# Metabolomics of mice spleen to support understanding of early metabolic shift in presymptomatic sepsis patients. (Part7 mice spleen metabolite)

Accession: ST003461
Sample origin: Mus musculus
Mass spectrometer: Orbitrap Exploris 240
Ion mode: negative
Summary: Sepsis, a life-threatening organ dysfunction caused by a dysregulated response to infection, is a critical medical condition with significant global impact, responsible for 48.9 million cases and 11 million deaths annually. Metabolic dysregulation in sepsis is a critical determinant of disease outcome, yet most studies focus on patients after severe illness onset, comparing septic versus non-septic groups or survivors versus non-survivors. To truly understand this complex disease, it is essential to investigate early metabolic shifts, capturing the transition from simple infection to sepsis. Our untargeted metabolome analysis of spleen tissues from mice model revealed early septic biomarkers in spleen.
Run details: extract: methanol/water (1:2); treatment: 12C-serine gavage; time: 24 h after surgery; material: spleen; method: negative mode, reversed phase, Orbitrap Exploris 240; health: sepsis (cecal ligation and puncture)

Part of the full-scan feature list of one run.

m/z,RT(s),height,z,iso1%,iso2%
100.934,4,8.5e5,-,-,-
177.957,5,5.5e5,-,-,-
221.947,6,1.1e6,-,-,-
211.918,6,6.8e5,1,5,32
145.931,8,2.3e6,1,3,-
336.859,9,5.6e5,1,13,-
146.939,10,2.1e6,1,2,-
190.928,10,1.3e6,1,3,5
231.932,10,6.9e5,-,-,-
145.931,11,2.5e6,-,-,-
102.949,11,7.4e5,1,3,-
187.942,11,5.4e5,-,-,-
132.868,15,1.7e6,-,-,-
134.865,15,1.6e6,-,-,-
136.863,15,5.2e5,-,-,-
155.874,15,7.0e5,-,-,-
112.986,39,5.0e5,-,-,-
145.931,50,2.1e6,-,-,-
215.868,52,2.0e6,1,2,67
125.873,52,1.8e6,1,2,66
207.837,52,5.9e5,-,-,-
205.840,52,5.5e5,-,-,-
100.934,52,4.9e5,-,-,-
197.902,54,7.6e5,-,-,-
178.978,54,4.5e6,-,-,-
235.926,54,3.7e6,1,5,2
206.973,54,3.6e6,1,5,2
225.897,54,2.8e6,1,3,30
135.902,54,2.5e6,-,-,-
198.936,54,1.4e6,-,-,-
132.868,54,9.8e5,-,-,-
137.899,54,7.5e5,-,-,-
112.986,54,7.5e5,-,-,-
134.865,54,7.4e5,-,-,-
155.874,54,7.1e5,-,-,-
180.973,54,6.1e5,1,4,-
102.949,54,5.5e5,-,-,-
112.986,58,6.6e5,-,-,-
158.979,60,6.9e6,1,12,14
174.956,60,6.2e6,1,3,1
272.959,60,3.7e6,1,26,24
130.984,60,2.8e6,1,1,15
207.931,60,1.4e6,-,-,-
288.937,60,1.4e6,1,15,13
146.961,60,1.3e6,-,-,-
114.989,60,1.0e6,1,13,16
304.908,60,1.0e6,1,16,16
68.996,63,5.3e5,-,-,-
112.986,65,1.0e7,1,2,-
164.957,65,1.8e6,-,-,-
145.098,65,7.8e5,-,-,-
180.973,65,7.6e5,-,-,-
248.960,65,7.2e5,-,-,-
96.970,65,1.2e7,-,-,-
128.960,65,5.9e6,-,-,-
78.959,65,2.8e6,-,-,-
180.931,65,1.6e6,-,-,-
155.874,65,6.3e5,-,-,-
223.973,65,5.0e5,-,-,-
140.012,66,4.4e6,-,-,-
232.130,66,8.9e5,-,-,-
132.868,66,8.6e5,-,-,-
102.957,66,7.1e5,-,-,-
202.120,66,6.0e5,-,-,-
258.038,66,5.0e5,1,9,-
215.033,66,4.3e6,-,-,-
259.022,66,2.6e6,1,8,-
217.030,66,1.3e6,1,10,-
216.135,66,1.2e6,-,-,-
195.811,67,4.5e7,-,-,-
160.842,67,1.3e7,-,-,-
162.839,67,1.3e7,-,-,-
164.836,67,4.2e6,-,-,-
104.035,67,3.2e6,1,2,-
193.816,67,2.6e6,-,-,-
132.868,67,1.9e6,-,-,-
202.079,67,1.4e6,1,12,-
134.865,67,1.4e6,-,-,-
207.837,67,1.3e6,-,-,-
205.840,67,1.1e6,-,-,-
225.062,67,1.1e6,-,-,-
136.863,67,5.4e5,-,-,-
161.850,67,5.1e5,-,-,-
124.007,68,3.5e7,1,2,5
132.030,68,8.3e6,1,5,-
249.022,68,2.5e6,-,-,-
154.062,68,2.1e6,1,7,-
131.046,68,1.9e6,-,-,-
191.020,68,1.4e6,1,6,-
286.978,68,1.2e6,-,-,-
271.004,68,7.9e5,-,-,-
147.030,68,6.2e5,-,-,-
88.040,68,5.1e5,-,-,-
129.019,68,4.7e5,-,-,-
168.043,68,1.7e6,-,-,-
228.064,68,1.6e6,1,7,-
307.073,68,6.2e5,-,-,-
214.049,69,2.3e6,-,-,-
110.985,69,1.2e6,-,-,-
191.067,69,1.0e6,1,10,-
231.932,70,1.7e7,-,-,-
187.942,70,1.4e7,-,-,-
232.931,70,1.9e6,1,17,2
218.078,70,1.9e6,1,9,-
188.941,70,1.4e6,1,15,-
157.931,70,9.2e5,-,-,-
241.094,70,9.1e5,1,9,-
229.937,70,8.9e5,1,4,12
185.947,70,7.0e5,-,-,-
143.952,70,6.7e5,-,-,-
175.942,70,5.1e5,-,-,-
161.057,70,1.7e6,1,5,-
324.094,70,1.6e6,1,13,-
274.141,70,1.3e6,1,12,-
201.052,70,9.7e5,-,-,-
196.029,70,5.8e5,-,-,-
145.062,71,5.7e6,1,5,-
195.051,71,2.5e6,1,7,-
225.099,71,1.5e6,1,11,-
175.073,72,1.3e7,1,6,-
118.051,72,3.3e6,1,4,-
74.025,72,7.0e5,-,-,-
255.110,72,4.7e5,1,15,-
173.105,72,6.3e6,1,6,-
219.062,72,5.5e6,1,7,-
245.043,72,3.2e6,1,7,2
189.052,72,2.8e6,1,7,-
131.083,72,1.7e6,1,6,-
165.041,72,1.5e6,1,5,-
202.084,72,1.4e6,1,11,-
146.046,73,1.6e7,1,6,1
302.101,73,3.3e6,1,9,-
242.080,73,1.5e6,1,8,-
128.035,73,1.3e6,1,5,-
171.041,73,7.5e5,-,-,-
102.056,73,5.9e5,-,-,-
403.149,73,5.1e5,-,-,-
300.040,74,1.4e6,1,8,-
367.105,74,1.1e6,1,14,-
179.056,74,1.1e6,1,7,-
323.079,74,8.0e5,-,-,-
246.073,74,7.1e5,1,11,-
89.024,74,6.1e5,-,-,-
126.905,74,3.9e6,-,-,-
205.083,74,3.6e6,1,7,1
232.094,74,1.7e6,1,8,-
224.804,74,5.9e5,-,-,-
226.801,74,4.9e5,-,-,-
215.033,75,4.0e6,1,6,33
68.996,75,1.2e6,-,-,-
229.047,75,6.9e5,1,11,-
260.137,75,4.9e5,1,10,-
247.057,76,8.5e5,1,10,-
203.067,76,4.1e6,1,7,-
209.067,76,6.7e5,1,9,-
247.040,76,5.2e5,-,-,-
323.060,77,6.7e5,1,9,-
293.049,77,5.9e5,1,9,-
308.099,77,4.7e5,1,15,-
160.842,78,9.4e5,-,-,-
162.839,78,9.2e5,1,3,33
244.142,79,1.0e6,1,10,-
273.911,79,6.9e5,-,-,-
260.089,80,7.2e5,-,-,-
185.022,80,8.0e6,1,4,1
256.060,80,6.6e6,1,9,35
406.112,80,2.8e6,1,14,-
334.076,80,2.7e6,1,11,2
216.099,80,1.6e6,1,8,-
175.072,80,1.4e6,1,7,-
233.078,80,1.3e6,1,8,-
283.078,80,9.0e5,1,9,-
145.062,80,8.5e5,1,4,-
309.887,80,6.3e5,-,-,-
152.002,81,5.1e5,-,-,-
157.037,82,1.0e6,-,-,-
68.996,82,1.1e6,-,-,-
300.040,83,2.0e6,1,9,4
189.088,83,1.6e6,1,7,-
273.121,83,6.8e5,1,12,-
198.936,83,4.8e5,-,-,-
261.073,84,1.9e6,1,10,-
246.110,84,7.2e5,1,10,-
233.078,86,1.8e6,1,8,-
235.040,86,5.4e5,-,-,-
287.052,86,1.6e6,1,10,-
111.020,86,5.7e5,-,-,-
302.147,87,1.3e6,1,11,-
185.057,87,5.4e5,1,7,-
159.078,88,3.8e6,1,6,-
256.060,88,2.3e6,1,8,34
334.076,88,2.1e6,1,11,2
380.168,88,1.8e6,-,-,-
219.099,88,1.4e6,1,8,-
203.067,88,1.1e6,1,6,-
178.978,90,8.1e5,-,-,-
206.973,90,7.2e5,-,-,-
225.897,91,8.9e5,1,3,31
215.869,91,7.6e5,-,-,-
135.902,91,7.4e5,-,-,-
445.053,91,7.1e5,-,-,-
125.873,91,6.4e5,-,-,-
217.866,91,5.0e5,-,-,-
100.934,92,6.7e5,-,-,-
302.055,92,5.4e5,-,-,-
187.942,92,2.4e6,-,-,-
189.088,92,1.8e6,-,-,-
203.067,92,1.7e6,-,-,-
425.081,92,1.7e6,-,-,-
159.078,92,1.5e6,-,-,-
216.099,92,1.5e6,1,8,-
219.099,92,1.3e6,-,-,-
88.040,92,1.2e6,-,-,-
185.057,92,8.7e5,-,-,-
233.078,92,7.2e5,-,-,-
260.089,92,5.6e5,-,-,-
246.110,92,5.3e5,-,-,-
177.034,92,5.1e5,-,-,-
235.040,92,4.7e5,-,-,-
217.083,93,1.8e7,-,-,-
247.094,93,6.5e6,-,-,-
173.009,93,5.7e6,1,6,2
112.986,93,5.3e6,1,1,-
99.009,93,2.5e6,1,4,-
274.105,93,2.0e6,1,12,-
261.073,93,1.7e6,-,-,-
244.167,93,1.6e6,-,-,-
243.062,93,1.5e6,-,-,-
191.020,93,1.4e6,1,7,-
129.019,93,1.3e6,1,6,-
142.999,93,9.2e5,1,6,-
202.079,93,8.8e5,1,15,-
111.009,93,8.8e5,1,4,-
208.986,93,7.4e5,1,6,33
287.002,93,6.5e5,1,12,-
71.014,93,4.9e5,-,-,-
226.996,94,1.2e7,1,7,33
305.013,94,7.0e6,1,9,2
253.131,94,2.4e6,1,11,-
347.026,94,1.9e6,1,12,-
365.036,94,1.1e6,1,13,-
254.015,94,7.8e5,-,-,-
166.018,95,1.3e7,1,4,4
358.045,95,1.0e6,1,10,4
315.885,95,5.1e5,-,-,-
133.014,96,1.7e6,1,4,-
275.089,97,2.3e6,1,11,2
215.869,103,1.3e6,-,-,-
125.873,103,1.0e6,1,2,64
225.897,104,1.5e6,1,3,34
217.866,104,7.9e5,1,3,17
178.978,106,9.8e5,-,-,-
235.926,107,1.8e6,1,5,2
206.973,107,9.1e5,1,5,2
230.115,107,9.0e5,1,10,-
207.931,107,5.4e5,-,-,-
358.210,108,8.4e5,1,18,-
332.068,110,3.9e6,1,13,2
260.994,110,1.3e6,-,-,-
378.073,110,7.9e5,1,17,-
217.004,110,7.5e5,-,-,-
288.078,110,7.4e5,-,-,-
68.996,110,7.0e5,-,-,-
262.003,110,4.9e5,-,-,-
145.931,110,1.8e6,1,2,1
276.139,111,4.7e5,1,12,-
203.104,114,4.6e6,1,9,-
327.969,114,1.1e6,1,9,66
337.998,114,7.7e5,1,12,30
348.026,114,7.0e5,1,12,-
272.173,115,1.0e6,1,12,-
317.937,118,1.4e6,1,8,59
207.837,121,5.5e5,-,-,-
225.897,122,1.5e6,1,3,33
215.869,122,1.4e6,1,2,62
125.873,122,1.3e6,1,3,64
135.902,122,1.2e6,1,2,-
205.840,122,5.4e5,-,-,-
174.041,124,8.7e5,1,7,-
89.024,126,6.8e6,1,3,1
231.968,126,1.5e6,1,4,-
187.042,126,6.6e5,1,6,-
68.996,126,5.7e5,-,-,-
231.099,126,2.5e6,1,9,1
243.968,127,7.3e5,-,-,-
171.947,127,5.6e5,-,-,-
244.130,130,9.9e5,1,10,-
341.984,132,8.3e5,1,12,63
217.119,133,2.3e6,1,10,1
352.013,133,6.0e5,1,12,29
306.050,135,6.3e5,1,10,-
215.869,138,1.2e6,1,2,67
396.012,140,1.8e6,1,16,8
231.932,140,1.5e6,-,-,-
292.966,140,1.4e6,-,-,-
187.942,140,1.2e6,-,-,-
68.996,140,6.9e5,-,-,-
442.017,140,6.9e5,-,-,-
148.044,140,6.0e5,1,5,4
451.905,140,5.5e5,1,20,8
145.931,140,1.8e6,-,-,-
135.902,145,1.5e6,-,-,-
100.934,146,4.8e5,-,-,-
178.978,147,9.2e5,1,4,9
206.973,147,8.0e5,-,-,-
306.077,149,1.8e6,1,11,4
258.182,149,1.6e6,1,12,-
68.996,149,7.4e5,-,-,-
111.020,150,5.3e5,1,4,-
128.035,157,6.6e5,1,5,-
252.900,157,5.4e5,-,-,-
262.929,158,5.6e5,1,7,28
145.931,162,1.6e6,-,-,-
137.899,162,4.9e5,-,-,-
258.182,163,2.5e6,1,12,1
267.146,166,1.1e6,1,12,1
215.869,171,2.0e6,1,2,63
125.873,171,1.6e6,1,3,65
207.837,171,6.1e5,-,-,-
145.931,177,1.7e6,-,-,-
245.114,182,1.2e6,1,9,-
322.003,184,6.1e5,1,11,30
332.031,184,6.0e5,1,12,-
187.109,185,2.1e6,1,9,-
311.974,185,5.5e5,1,9,64
135.902,187,1.8e6,-,-,-
100.934,191,8.7e5,-,-,-
205.840,191,6.4e5,-,-,-
145.931,197,1.8e6,-,-,-
242.078,201,1.6e6,1,9,1
112.986,201,1.0e6,-,-,-
135.902,210,1.7e6,-,-,-
173.093,213,1.6e6,1,7,-
215.869,221,1.9e6,-,-,-
125.873,221,1.6e6,1,3,63
217.866,221,1.2e6,1,3,18
205.840,222,5.4e5,-,-,-
207.837,222,5.3e5,-,-,-
244.130,227,8.5e5,1,12,-
145.931,230,2.4e6,1,2,1
275.010,230,1.8e6,-,-,-
406.104,230,5.2e5,1,19,-
360.099,230,2.0e6,1,15,-
215.869,235,1.7e6,-,-,-
217.866,235,1.1e6,1,2,-
207.837,235,4.9e5,-,-,-
205.840,235,4.7e5,-,-,-
145.931,240,2.0e6,-,-,-
285.073,241,1.1e6,-,-,-
187.109,242,7.7e5,1,8,-
235.926,246,2.6e6,1,5,-
225.897,246,2.5e6,1,3,33
135.902,246,2.0e6,-,-,-
207.931,246,8.8e5,1,3,-
197.902,246,6.4e5,-,-,-
137.899,246,6.2e5,-,-,-
100.934,246,5.8e5,-,-,-
145.931,248,2.9e6,1,2,-
275.010,249,2.3e6,-,-,-
316.109,250,1.3e6,1,13,1
360.099,251,6.9e6,1,16,2
406.104,251,2.9e6,1,17,3
491.194,251,2.1e6,1,25,4
276.018,251,1.3e6,1,8,5
231.020,251,1.2e6,1,4,-
445.188,251,1.0e6,1,24,4
265.989,252,6.4e5,1,9,31
145.931,254,2.3e6,-,-,-
217.119,255,1.2e6,1,10,-
274.973,256,5.1e5,1,7,-
135.031,257,4.9e6,1,6,-
286.189,259,9.0e5,1,11,-
225.897,260,1.6e6,1,3,31
135.902,260,1.2e6,1,1,31
215.868,260,9.0e5,-,-,-
125.873,260,8.0e5,1,3,61
217.866,260,5.6e5,-,-,-
206.973,261,8.7e5,1,5,2
226.083,263,6.6e5,-,-,-
272.089,263,5.0e5,-,-,-
217.119,264,1.5e7,1,10,1
262.087,264,2.2e6,1,8,4
187.109,264,7.2e5,-,-,-
244.130,264,5.5e5,1,10,-
435.246,264,4.9e5,-,-,-
231.932,265,2.0e6,-,-,-
267.099,265,1.7e6,1,12,-
187.942,265,1.6e6,-,-,-
180.067,265,1.4e6,1,10,-
68.996,265,1.3e6,-,-,-
324.989,265,4.8e5,-,-,-
336.168,265,7.4e5,1,15,-
286.189,266,2.8e6,1,12,-
205.065,267,1.8e6,1,7,4
708.380,267,9.4e5,2,79,-
219.081,267,1.6e6,1,7,4
308.162,268,8.6e5,1,15,-
267.146,268,8.4e5,1,12,-
364.003,268,5.5e5,1,12,-
225.897,269,6.8e5,-,-,-
